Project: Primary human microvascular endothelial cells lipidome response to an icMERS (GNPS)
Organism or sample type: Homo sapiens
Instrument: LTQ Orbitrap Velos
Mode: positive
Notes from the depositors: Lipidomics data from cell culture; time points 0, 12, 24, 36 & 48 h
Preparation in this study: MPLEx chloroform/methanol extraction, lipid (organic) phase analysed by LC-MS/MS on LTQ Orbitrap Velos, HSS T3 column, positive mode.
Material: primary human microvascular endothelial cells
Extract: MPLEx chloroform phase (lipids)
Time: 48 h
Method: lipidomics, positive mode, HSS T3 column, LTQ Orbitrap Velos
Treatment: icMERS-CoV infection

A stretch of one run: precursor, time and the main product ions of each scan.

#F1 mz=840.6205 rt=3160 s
184.073:1.00  655.562:0.56  840.622:0.16  309.277:0.07  341.305:0.06  109.101:0.06
124.999:0.04  119.084:0.04  95.085:0.04  203.180:0.04  146.982:0.04  297.254:0.04
107.085:0.03  207.997:0.03

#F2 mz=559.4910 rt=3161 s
559.491:1.00  447.367:0.67  405.369:0.51  293.244:0.25  544.469:0.10  487.447:0.08
375.322:0.04  140.107:0.04  109.101:0.03  373.307:0.03  485.431:0.03  488.405:0.03
123.117:0.02  431.385:0.02

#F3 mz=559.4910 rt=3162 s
447.397:1.00  405.419:0.15  541.542:0.12  544.491:0.10  448.381:0.08  487.571:0.04
545.518:0.03

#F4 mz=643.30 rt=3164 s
626.164:1.00  267.268:0.31  269.324:0.13  341.974:0.12  624.749:0.06  341.156:0.05
587.577:0.03

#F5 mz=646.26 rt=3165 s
628.642:1.00  627.658:0.34  589.596:0.23  629.526:0.16  590.535:0.09  611.650:0.08
571.678:0.08  534.443:0.08  586.674:0.07  587.581:0.07  600.742:0.06  610.792:0.05
558.709:0.05  572.549:0.04  364.331:0.04  638.118:0.04  609.593:0.04  514.499:0.04
449.361:0.04  585.605:0.04  516.506:0.03  573.778:0.03

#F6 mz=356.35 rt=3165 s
328.320:1.00  356.352:0.28

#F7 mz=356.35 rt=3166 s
328.344:1.00

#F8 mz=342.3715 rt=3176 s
324.395:1.00  311.319:0.71

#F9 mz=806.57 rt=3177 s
184.042:1.00  746.518:0.54  747.510:0.27  622.485:0.07  745.497:0.05  621.558:0.04
623.577:0.04  788.734:0.04

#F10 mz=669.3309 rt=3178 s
651.741:1.00  545.556:0.91  544.597:0.84  613.509:0.54  652.484:0.52  650.656:0.43
255.243:0.35  295.312:0.34  612.468:0.14  339.942:0.13  611.235:0.11  256.299:0.09
633.663:0.08  595.463:0.07  312.245:0.06  283.334:0.05  543.483:0.05  592.700:0.04
227.251:0.04  311.361:0.04  314.370:0.04  539.434:0.04

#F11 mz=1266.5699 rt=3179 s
309.251:1.00  307.210:0.15  333.272:0.10  353.367:0.08  351.353:0.08  349.372:0.06
943.690:0.06  784.538:0.05  1232.143:0.05  1180.306:0.05  472.376:0.05  900.856:0.04
780.744:0.04  941.786:0.04  1065.949:0.04  441.313:0.04  733.786:0.04  855.682:0.04
1250.371:0.04  824.829:0.03  783.657:0.03  1165.957:0.03

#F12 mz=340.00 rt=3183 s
340.004:1.00  130.991:0.83  276.042:0.71  196.983:0.16  218.985:0.07  91.008:0.06
121.019:0.06  230.020:0.05  263.009:0.05  322.346:0.04  104.016:0.04  216.990:0.04
105.024:0.04  107.054:0.03  283.262:0.03  124.022:0.03

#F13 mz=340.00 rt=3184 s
276.057:1.00  322.360:0.93  321.312:0.65  323.397:0.52  283.335:0.31  284.280:0.20
262.926:0.19  219.091:0.18  85.091:0.16  309.245:0.15  296.357:0.15  121.115:0.11
281.760:0.11  325.039:0.11  107.096:0.11  137.120:0.10  80.965:0.10  213.271:0.09
197.046:0.08  265.283:0.08  97.113:0.07  74.102:0.06

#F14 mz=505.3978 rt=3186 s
487.487:1.00  449.440:0.42  488.497:0.10  447.515:0.09  445.545:0.08  459.549:0.07
486.664:0.07  123.116:0.05  461.276:0.05  151.182:0.05  349.374:0.04  431.431:0.04
207.202:0.04  496.707:0.03  450.444:0.03  235.211:0.03  463.489:0.03

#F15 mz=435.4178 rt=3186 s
137.132:1.00  123.116:0.91  109.101:0.84  183.138:0.60  95.085:0.56  151.148:0.51
97.101:0.43  417.408:0.41  435.417:0.40  111.116:0.36  165.163:0.34  179.179:0.31
165.127:0.25  141.091:0.25  113.059:0.23  207.174:0.21  249.221:0.18  193.158:0.18
179.143:0.17  197.153:0.17  155.106:0.16  137.096:0.16

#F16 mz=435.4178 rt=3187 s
417.394:1.00  351.313:0.22  337.319:0.17  309.285:0.17  295.253:0.16  323.313:0.16
281.256:0.14  365.309:0.12  267.255:0.10  399.402:0.10  379.328:0.09  239.187:0.09
253.238:0.08  291.275:0.07  207.189:0.07  183.144:0.07  249.238:0.07  225.195:0.06
389.429:0.06  333.305:0.06  165.166:0.06  137.141:0.06

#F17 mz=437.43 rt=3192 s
419.446:1.00  401.408:0.40  381.152:0.23  191.192:0.19  149.097:0.14  123.089:0.11
109.086:0.10  125.100:0.09  151.095:0.08  137.118:0.07  233.215:0.07  111.084:0.06
167.115:0.06  379.424:0.06  97.106:0.06  177.163:0.06  139.122:0.06  418.828:0.05
153.167:0.05  95.115:0.05  420.388:0.05  165.170:0.04

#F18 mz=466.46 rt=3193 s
448.474:1.00  449.469:0.76  431.463:0.20  430.480:0.12  438.472:0.10  284.340:0.08
200.256:0.08  421.481:0.06  420.518:0.05  165.186:0.04  366.453:0.04  380.456:0.03
123.061:0.03  137.119:0.03

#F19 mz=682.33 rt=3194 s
264.268:1.00  282.278:0.11  252.268:0.11  504.513:0.04

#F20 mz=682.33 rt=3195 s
502.528:1.00  264.260:0.80  520.488:0.28  504.583:0.16  664.552:0.16  626.462:0.16
673.713:0.06  665.527:0.05  624.629:0.05  625.519:0.05  490.543:0.04

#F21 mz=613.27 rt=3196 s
557.367:1.00  596.337:0.40  595.678:0.39  594.646:0.23  283.287:0.14  239.242:0.12
255.222:0.11  501.413:0.10  284.310:0.06  340.034:0.05  555.515:0.05  305.279:0.04

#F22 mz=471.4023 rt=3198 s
135.029:1.00  117.018:0.65  415.132:0.09  107.034:0.08  219.137:0.07  99.007:0.07
123.115:0.06  412.433:0.05  254.015:0.05  312.257:0.05  359.070:0.05  283.135:0.05
455.996:0.05  384.290:0.05  296.307:0.05  225.761:0.05  201.173:0.05  466.365:0.05
421.370:0.04  466.766:0.04

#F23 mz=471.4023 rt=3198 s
359.213:1.00  134.967:0.40  247.078:0.32  201.058:0.05  113.096:0.04  89.021:0.03

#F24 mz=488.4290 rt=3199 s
471.471:1.00  470.422:0.75  432.258:0.27  149.093:0.08  250.310:0.07  234.241:0.06
460.499:0.05  413.495:0.05  456.533:0.04  201.156:0.04  203.230:0.04  366.403:0.04
232.283:0.03  260.114:0.03  338.362:0.03

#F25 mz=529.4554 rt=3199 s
511.447:1.00  412.468:0.85  529.461:0.65  473.294:0.30  512.379:0.24  510.513:0.19
384.668:0.13  329.297:0.09  217.136:0.09  501.415:0.08  493.594:0.08  445.484:0.06
487.686:0.05  385.425:0.05  235.202:0.04  494.669:0.04  231.196:0.04  417.436:0.04
399.424:0.04  137.166:0.04  466.712:0.04  283.264:0.04

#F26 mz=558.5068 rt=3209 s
540.592:1.00  541.559:0.49  502.432:0.32  447.429:0.24  539.890:0.14  338.340:0.12
523.580:0.11  405.387:0.10  397.408:0.08  501.596:0.08  503.531:0.07  522.549:0.07
550.321:0.07  544.627:0.06  267.336:0.06  512.490:0.06  471.488:0.05  500.607:0.05
474.514:0.05  149.192:0.05  499.536:0.05  514.838:0.05

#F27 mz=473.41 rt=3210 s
361.261:1.00  360.268:0.66  135.014:0.43  417.281:0.37  455.436:0.24  248.139:0.23
249.152:0.20  247.052:0.18  359.228:0.16  136.986:0.15  136.069:0.15  132.139:0.12
89.022:0.05  456.314:0.05  113.100:0.05  295.317:0.04  123.122:0.04  202.146:0.03
114.136:0.03  203.178:0.03

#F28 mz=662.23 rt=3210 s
307.262:1.00  606.377:0.95  605.373:0.63  550.315:0.49  549.310:0.41  255.231:0.17
227.200:0.11  203.142:0.11  95.085:0.06  184.072:0.06  493.244:0.03

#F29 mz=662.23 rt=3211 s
606.391:1.00  605.419:0.62  307.268:0.35  644.655:0.19  533.414:0.15  645.596:0.10
550.379:0.09  643.625:0.08  377.133:0.07  405.391:0.07  549.284:0.06  227.236:0.06
604.771:0.06  255.251:0.05  626.708:0.04

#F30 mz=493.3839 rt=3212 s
381.291:1.00  475.498:0.81  437.240:0.73  448.398:0.18  474.537:0.13  151.160:0.08
123.131:0.08  165.166:0.06  435.477:0.06  193.213:0.06  109.108:0.06  449.464:0.06
447.364:0.05  153.171:0.05  125.136:0.05  179.203:0.05  433.397:0.05  438.193:0.05
137.181:0.04  207.222:0.04
